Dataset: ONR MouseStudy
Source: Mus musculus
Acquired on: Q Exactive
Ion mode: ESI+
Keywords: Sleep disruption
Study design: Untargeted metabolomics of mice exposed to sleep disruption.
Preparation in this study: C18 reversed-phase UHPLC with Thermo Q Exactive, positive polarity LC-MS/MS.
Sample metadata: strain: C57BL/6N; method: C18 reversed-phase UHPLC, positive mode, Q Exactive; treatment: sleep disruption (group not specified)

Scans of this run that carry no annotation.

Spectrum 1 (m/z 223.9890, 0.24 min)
62.982:36 84.081:108 104.992:543 116.992:207 131.019:32 135.003:87 162.994:56 190.988:290 191.989:78 199.986:37 200.972:139 201.974:41 206.102:44 218.984:999 219.985:323

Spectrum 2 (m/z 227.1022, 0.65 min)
70.065:999 72.081:212 84.044:533 84.081:621 86.096:375 110.071:185 112.087:191 116.070:681 120.081:345 126.055:466 129.102:573 133.032:414 136.076:326 140.070:324 149.071:240 181.097:427 182.081:371 191.082:211 209.092:687 210.077:253 211.144:236 227.105:752

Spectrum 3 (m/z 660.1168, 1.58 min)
70.066:57 238.038:57 246.007:39 264.018:999 265.021:39 282.028:908 283.031:52 453.061:939 454.063:165 471.074:33 521.774:31

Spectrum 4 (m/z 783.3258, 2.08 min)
70.066:72 303.141:999 304.144:119 357.115:120 503.174:105 783.327:96

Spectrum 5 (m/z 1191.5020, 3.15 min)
126.022:409 159.117:38 199.148:73 208.064:142 209.132:153 213.164:83 227.143:164 227.179:66 319.242:241 320.247:35 337.252:539 338.256:94 462.267:999 463.269:231 480.277:362 481.279:79 498.288:171

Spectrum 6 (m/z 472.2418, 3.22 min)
124.076:50 168.065:61 180.102:999 181.105:101 303.170:230 304.173:38 347.160:314 348.163:73

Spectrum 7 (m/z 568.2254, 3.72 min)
393.210:272 394.213:75 411.221:667 412.224:185 429.231:499 430.235:128 447.242:395 448.245:96 465.252:53 491.177:62 509.189:151 510.190:49 527.199:999 528.202:280 545.209:196 546.213:64

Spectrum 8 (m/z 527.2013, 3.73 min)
81.070:36 107.086:48 109.101:31 193.086:41 331.081:217 332.085:33 355.264:117 393.210:450 394.214:124 411.221:999 412.224:286 429.232:709 430.235:243 447.242:583 448.246:175 465.252:75 491.177:84 492.179:34 509.188:192 510.193:60 527.199:688

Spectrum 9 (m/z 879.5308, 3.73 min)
177.055:150 213.164:60 227.179:38 241.195:43 265.155:40 319.242:31 337.252:57 351.087:61 355.264:999 356.267:212 373.274:533 374.277:111

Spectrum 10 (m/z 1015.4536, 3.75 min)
70.065:41 86.096:48 193.085:53 355.264:208 356.268:51 373.273:179 374.278:87 411.221:49 413.266:999 429.232:156 431.277:44 527.201:268 694.742:33

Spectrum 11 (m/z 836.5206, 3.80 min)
135.117:33 149.132:31 155.107:36 159.117:33 173.117:143 195.138:109 213.148:100 247.169:32 277.217:87 295.226:101 355.263:432 356.267:111 373.274:999 374.277:253 391.285:35 408.311:57

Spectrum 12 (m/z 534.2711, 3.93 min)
81.070:34 86.097:33 95.085:58 121.101:37 145.101:34 175.148:62 221.154:69 411.220:132 412.224:37 429.230:268 430.234:77 443.289:69 447.242:707 448.245:226 465.253:999 466.256:268 493.247:78 511.259:227 512.262:71

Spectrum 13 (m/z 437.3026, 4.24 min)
81.070:260 93.070:174 95.085:381 105.070:200 107.085:278 119.086:376 121.101:208 133.101:273 145.101:319 147.117:246 149.133:201 157.102:163 159.117:999 161.132:289 173.133:325 175.148:481 185.133:287 187.148:635 189.164:248 199.148:189 201.164:290 437.301:622

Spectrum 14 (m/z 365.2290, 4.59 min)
57.070:20 69.070:17 81.070:19 91.927:10 107.086:15 109.101:25 121.101:11 129.861:12 145.100:11 243.158:12 365.229:999

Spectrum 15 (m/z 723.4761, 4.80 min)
335.219:666 336.221:107 411.250:999 412.254:283

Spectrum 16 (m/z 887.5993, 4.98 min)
413.266:173 414.270:114 415.280:153 495.308:999 496.311:338

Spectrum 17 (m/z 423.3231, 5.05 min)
81.070:480 85.029:463 95.086:999 107.085:486 109.101:664 119.086:439 121.101:586 131.086:364 133.101:338 140.034:735 145.101:856 147.117:397 159.117:408 161.133:462 173.133:675 175.148:525 177.164:829 187.148:542 189.164:523 201.164:568 203.179:462 423.320:772
